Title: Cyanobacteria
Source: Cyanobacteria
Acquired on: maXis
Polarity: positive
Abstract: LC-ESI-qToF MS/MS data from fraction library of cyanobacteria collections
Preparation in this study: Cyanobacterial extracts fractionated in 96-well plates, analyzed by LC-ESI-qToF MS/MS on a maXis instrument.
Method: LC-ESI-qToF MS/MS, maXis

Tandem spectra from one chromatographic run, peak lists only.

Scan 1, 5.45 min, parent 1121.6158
302.156 5
330.130 7
450.171 5
464.187 32
465.193 10
466.199 5
558.329 14
559.331 15
560.331 6
562.299 12
563.302 6
564.314 100
565.317 37
566.307 6
580.308 63
581.310 17
582.316 7

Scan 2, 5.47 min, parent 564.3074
138.052 7
194.080 5
281.098 8
308.147 8
322.123 3
324.143 5
336.143 6
360.216 10
361.214 3
378.224 7
380.170 6
474.278 13
475.283 3
492.293 19
493.293 8
546.302 4
562.298 5
564.314 100

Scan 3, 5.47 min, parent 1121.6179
464.188 28
558.325 12
559.331 14
560.330 8
562.300 11
563.303 4
564.313 100
565.318 34
566.312 6
580.309 63
581.314 25
582.313 6

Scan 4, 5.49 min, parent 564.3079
138.054 3
194.079 4
281.100 8
308.145 6
322.128 4
324.141 5
360.216 12
378.224 7
380.166 6
381.167 3
474.284 7
475.282 3
492.293 17
493.297 7
543.324 4
546.302 3
562.295 4
564.316 100

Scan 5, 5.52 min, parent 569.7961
167.142 26
195.170 16
210.046 36
246.065 20
292.222 17
294.069 23
302.159 30
312.079 17
394.184 39
480.153 46
494.300 29
506.314 20
524.322 100
525.323 37
542.333 19
558.324 26
566.320 85
567.325 37

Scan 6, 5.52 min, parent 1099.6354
292.231 17
300.140 16
302.161 39
320.219 21
506.313 36
524.322 100
525.324 35
540.318 21
542.334 93
543.331 38
544.337 22
548.281 80
549.288 15
558.324 56
559.334 26
564.313 85
565.319 21
580.313 37

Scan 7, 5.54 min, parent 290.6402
119.002 35
138.024 48
138.096 36
154.085 47
164.037 57
172.030 49
177.040 39
210.042 42
216.057 36
216.118 38
222.066 44
226.115 36
228.052 49
236.124 36
245.058 36
266.092 43
281.787 47
282.139 100

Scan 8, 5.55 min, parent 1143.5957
398.188 42
400.208 27
414.143 22
464.188 20
486.168 30
512.265 23
514.274 52
515.277 20
564.311 28
580.309 24
581.314 27
584.275 24
586.295 100
587.294 40
602.287 36
1071.559 21
1077.586 20
1143.602 55

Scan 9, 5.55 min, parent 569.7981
238.035 12
300.141 13
302.161 21
381.175 12
394.187 11
450.175 19
480.150 21
481.151 11
494.294 22
524.323 100
525.327 26
526.334 12
542.329 15
543.334 12
558.330 20
564.316 12
566.320 83
567.323 38

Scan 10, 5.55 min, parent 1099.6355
167.141 5
320.221 6
330.130 4
474.274 5
506.309 9
507.314 10
524.323 21
525.326 10
542.329 16
543.332 8
544.345 6
548.277 6
558.330 7
563.301 4
564.313 100
565.314 22
586.306 5

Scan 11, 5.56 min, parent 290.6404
125.065 25
137.134 25
138.024 57
160.076 26
160.137 24
166.095 27
183.087 24
200.058 34
208.027 26
210.038 30
225.114 26
239.045 23
246.067 26
275.108 25
275.197 29
281.712 24
282.141 100

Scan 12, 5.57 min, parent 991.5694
176.069 8
240.147 9
336.208 7
398.194 6
509.494 7
510.276 8
514.282 12
554.139 7
564.308 11
586.292 13
631.033 6
648.420 8
719.462 8
789.385 7
861.487 6
900.444 7
961.400 8
991.582 100
